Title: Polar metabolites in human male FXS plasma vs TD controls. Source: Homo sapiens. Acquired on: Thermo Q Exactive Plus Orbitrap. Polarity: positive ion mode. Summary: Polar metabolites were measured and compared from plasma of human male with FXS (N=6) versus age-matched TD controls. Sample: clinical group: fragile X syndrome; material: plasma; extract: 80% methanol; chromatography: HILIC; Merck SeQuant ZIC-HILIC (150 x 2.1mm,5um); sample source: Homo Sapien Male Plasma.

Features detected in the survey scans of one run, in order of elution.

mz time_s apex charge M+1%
192.113 568 1.0e5 - -
105.106 568 9.3e4 - -
114.078 568 8.0e4 - -
166.064 568 6.7e4 - -
298.197 570 5.2e4 - -
170.081 570 4.1e4 - -
146.165 571 2.0e5 - -
124.041 571 1.6e5 - -
153.102 571 1.0e5 - -
909.153 571 8.0e4 - -
326.228 571 6.2e4 - -
164.128 571 5.4e4 - -
222.116 571 4.2e4 - -
263.087 573 2.6e5 - -
128.953 573 1.6e5 - -
276.155 573 1.1e5 - -
165.113 573 9.1e4 - -
137.984 573 7.8e4 - -
167.118 573 7.0e4 - -
129.139 573 6.9e4 - -
194.093 573 6.3e4 - -
89.073 573 5.9e4 - -
278.994 573 5.1e4 - -
119.060 574 6.2e4 - -
128.090 574 4.3e4 - -
250.093 576 3.2e5 - -
89.108 576 1.6e5 - -
182.129 576 1.3e5 - -
118.082 576 1.1e5 - -
118.083 576 8.2e4 - -
73.077 576 7.6e4 - -
140.069 576 6.8e4 - -
103.123 576 6.4e4 - -
180.087 576 6.2e4 - -
158.117 576 4.9e4 - -
191.102 576 4.6e4 - -
204.179 576 4.5e4 - -
273.253 576 4.5e4 - -
953.654 577 7.7e4 - -
162.102 577 6.1e4 - -
